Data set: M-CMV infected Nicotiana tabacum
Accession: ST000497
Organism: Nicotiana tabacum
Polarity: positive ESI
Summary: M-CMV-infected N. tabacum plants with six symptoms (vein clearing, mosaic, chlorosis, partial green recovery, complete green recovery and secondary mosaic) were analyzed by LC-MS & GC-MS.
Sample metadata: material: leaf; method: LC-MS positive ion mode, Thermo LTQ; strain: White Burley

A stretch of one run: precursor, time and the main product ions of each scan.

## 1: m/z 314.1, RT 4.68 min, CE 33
30-100% at m/z 192.1 135.0 193.1 134.0.
5-30% at m/z 133.1.
0-5% at m/z 282.3.

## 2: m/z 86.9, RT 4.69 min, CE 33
30-100% at m/z 86.9.
0-5% at m/z 68.9.

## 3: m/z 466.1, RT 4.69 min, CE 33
30-100% at m/z 295.0 258.8.
5-30% at m/z 241.0 137.2 277.2 257.8 269.2 223.0 447.6.
0-5% at m/z 334.2 288.2 448.4 281.3.

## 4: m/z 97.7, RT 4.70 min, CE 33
30-100% at m/z 97.9.
0-5% at m/z 54.9 68.9.

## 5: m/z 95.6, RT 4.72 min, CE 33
30-100% at m/z 95.9 94.8.

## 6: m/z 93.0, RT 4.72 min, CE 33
30-100% at m/z 93.1.
0-5% at m/z 60.9.

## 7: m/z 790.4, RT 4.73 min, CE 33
30-100% at m/z 605.7.
5-30% at m/z 603.7 604.6.

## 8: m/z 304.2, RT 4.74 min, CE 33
30-100% at m/z 287.0 286.4.
5-30% at m/z 199.2 113.0 285.4.

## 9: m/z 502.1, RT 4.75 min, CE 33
30-100% at m/z 287.2 269.3.
5-30% at m/z 305.2 466.8 449.6 229.2 449.0 483.7 259.2 213.2.
0-5% at m/z 484.5 482.5 207.3 173.0 469.6.

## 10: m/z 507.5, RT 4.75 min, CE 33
30-100% at m/z 327.3.
5-30% at m/z 329.4 460.4 489.4 328.4 461.3 202.9 309.3 490.5 330.4.

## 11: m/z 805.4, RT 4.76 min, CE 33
30-100% at m/z 643.4 773.4 611.4.
5-30% at m/z 772.6.

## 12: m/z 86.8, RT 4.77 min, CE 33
30-100% at m/z 86.9.
0-5% at m/z 68.9.

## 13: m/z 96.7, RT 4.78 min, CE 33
30-100% at m/z 95.8 96.9.

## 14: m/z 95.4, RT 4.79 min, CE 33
30-100% at m/z 95.8 94.9.

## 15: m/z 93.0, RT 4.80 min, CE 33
30-100% at m/z 92.9.
0-5% at m/z 60.9 91.3 73.9 56.6.

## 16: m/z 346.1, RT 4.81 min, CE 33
30-100% at m/z 212.9 293.2 275.2 311.1.
5-30% at m/z 195.2 173.0.
0-5% at m/z 235.2 257.3.

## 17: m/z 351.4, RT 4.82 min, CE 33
30-100% at m/z 333.2 281.2.
5-30% at m/z 235.0 334.4 253.3 315.4 282.3.
0-5% at m/z 236.2.

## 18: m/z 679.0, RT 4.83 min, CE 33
30-100% at m/z 351.3.
5-30% at m/z 385.4 659.5 661.4 333.4 515.5 660.5 315.3 514.6 517.6 633.7 563.3 516.5 643.6 386.3 646.5 645.5.
0-5% at m/z 235.1 632.0 654.5 649.6 559.6.

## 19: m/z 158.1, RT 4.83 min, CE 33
30-100% at m/z 158.0 101.9.
5-30% at m/z 116.0.
0-5% at m/z 103.0 139.0.

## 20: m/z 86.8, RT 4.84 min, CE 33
30-100% at m/z 86.8.
0-5% at m/z 68.8.

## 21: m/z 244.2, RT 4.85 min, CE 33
30-100% at m/z 226.2.

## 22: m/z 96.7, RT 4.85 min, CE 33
30-100% at m/z 95.9 97.0.

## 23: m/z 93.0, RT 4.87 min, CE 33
30-100% at m/z 92.8.
0-5% at m/z 60.9 73.9.

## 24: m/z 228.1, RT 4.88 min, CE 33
30-100% at m/z 193.1 211.1 175.2 210.2.
0-5% at m/z 109.0 151.1 159.0 95.1 97.0.

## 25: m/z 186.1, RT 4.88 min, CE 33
30-100% at m/z 70.9 56.8 84.9 169.0.
5-30% at m/z 166.9 168.0 109.9 99.0 154.0 112.9.
0-5% at m/z 151.2 152.9 149.2 138.9.

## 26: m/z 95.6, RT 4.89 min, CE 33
30-100% at m/z 95.9 94.9.

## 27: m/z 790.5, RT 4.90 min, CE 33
30-100% at m/z 605.7.
5-30% at m/z 603.7 604.9.

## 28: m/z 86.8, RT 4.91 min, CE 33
30-100% at m/z 86.9.
0-5% at m/z 69.1 56.9.

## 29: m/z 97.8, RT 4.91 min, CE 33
30-100% at m/z 98.0.
0-5% at m/z 69.1 54.9.

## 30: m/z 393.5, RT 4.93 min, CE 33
30-100% at m/z 361.4.
5-30% at m/z 362.4.

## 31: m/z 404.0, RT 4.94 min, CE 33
30-100% at m/z 387.2.

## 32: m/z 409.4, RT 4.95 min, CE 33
30-100% at m/z 289.2.
5-30% at m/z 290.2 390.9 379.3 229.1.
0-5% at m/z 380.2 349.4.

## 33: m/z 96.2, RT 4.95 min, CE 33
30-100% at m/z 95.9.
5-30% at m/z 95.0.

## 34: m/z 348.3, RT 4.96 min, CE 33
30-100% at m/z 212.9.
5-30% at m/z 295.2 195.2 313.0 173.0.
0-5% at m/z 155.0.

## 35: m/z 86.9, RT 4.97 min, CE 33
30-100% at m/z 86.9.
0-5% at m/z 68.9 74.1 70.0 57.9 54.9.

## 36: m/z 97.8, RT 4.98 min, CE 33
30-100% at m/z 97.8.
0-5% at m/z 68.7 54.9 69.9.

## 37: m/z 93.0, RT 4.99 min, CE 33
30-100% at m/z 92.9.
5-30% at m/z 60.8.

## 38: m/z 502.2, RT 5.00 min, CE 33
30-100% at m/z 305.2 287.3.
5-30% at m/z 269.2 449.3 467.4 483.2.
0-5% at m/z 229.2 431.2 469.5 484.4 286.5 466.6 213.3.

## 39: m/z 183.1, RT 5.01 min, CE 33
30-100% at m/z 104.8.
5-30% at m/z 135.0 134.0 106.0.
0-5% at m/z 165.0 136.0.

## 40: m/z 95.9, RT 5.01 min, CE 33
30-100% at m/z 95.9 94.9.

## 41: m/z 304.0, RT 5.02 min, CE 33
30-100% at m/z 286.7 285.2.
5-30% at m/z 199.2 267.3.
0-5% at m/z 177.0 261.1 256.3 245.4 257.2.

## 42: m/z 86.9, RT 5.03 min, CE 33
30-100% at m/z 86.8.
0-5% at m/z 69.0.

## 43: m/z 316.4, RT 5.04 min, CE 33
30-100% at m/z 298.4.
5-30% at m/z 299.5 105.9 272.5.
0-5% at m/z 271.4 102.1.

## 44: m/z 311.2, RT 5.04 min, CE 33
30-100% at m/z 293.1 255.3 237.0.

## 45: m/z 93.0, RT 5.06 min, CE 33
30-100% at m/z 92.9.
5-30% at m/z 60.8.
0-5% at m/z 74.9.

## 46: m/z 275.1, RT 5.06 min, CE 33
30-100% at m/z 257.0.
5-30% at m/z 239.2 217.2 201.1 137.1 173.1 159.1 215.2 147.0 199.2 145.0 135.0 161.2 219.1 229.1 121.1 191.0 183.1.
0-5% at m/z 119.0 133.1 187.3 157.2.

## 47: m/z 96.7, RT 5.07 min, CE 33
30-100% at m/z 95.8 96.8.

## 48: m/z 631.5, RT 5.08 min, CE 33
30-100% at m/z 469.4.
5-30% at m/z 470.3.
0-5% at m/z 381.3.

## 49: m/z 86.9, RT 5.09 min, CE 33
30-100% at m/z 86.8.
0-5% at m/z 68.9.

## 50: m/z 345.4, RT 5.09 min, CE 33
30-100% at m/z 327.3 283.3 326.6 328.3 298.5.
5-30% at m/z 245.1 284.3 309.4 313.1 308.7 315.3 314.3.
0-5% at m/z 310.3 106.0 289.2 299.4 246.3 312.2.

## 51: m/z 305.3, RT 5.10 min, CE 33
30-100% at m/z 287.1.
5-30% at m/z 286.3 269.3 229.3 199.0 181.2 163.1.
0-5% at m/z 288.1 268.4 209.1.

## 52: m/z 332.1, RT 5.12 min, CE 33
30-100% at m/z 314.9.
5-30% at m/z 149.0.

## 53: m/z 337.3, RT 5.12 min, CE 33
30-100% at m/z 277.3 305.2 319.4 278.8.
5-30% at m/z 318.4 268.0 320.6 151.4 302.4 269.7 301.2 291.3 290.1 158.9 169.3 171.2 304.6 119.0 300.3 122.0 101.8 321.6.

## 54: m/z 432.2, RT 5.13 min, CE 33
30-100% at m/z 415.2.

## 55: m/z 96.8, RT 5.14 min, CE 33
30-100% at m/z 95.9 97.0.

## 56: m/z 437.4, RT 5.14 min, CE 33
30-100% at m/z 303.1.
5-30% at m/z 419.3 418.7 304.2 420.3 407.5.
0-5% at m/z 377.3.

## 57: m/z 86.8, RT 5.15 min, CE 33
30-100% at m/z 86.9.
0-5% at m/z 59.0 55.0 57.0.

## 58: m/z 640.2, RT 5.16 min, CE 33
30-100% at m/z 443.0.
5-30% at m/z 340.8 355.0 253.1.
0-5% at m/z 478.3.

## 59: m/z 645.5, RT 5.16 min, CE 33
30-100% at m/z 483.4.
5-30% at m/z 484.4.

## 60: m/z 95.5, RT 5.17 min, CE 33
30-100% at m/z 95.8.
0-5% at m/z 67.9.
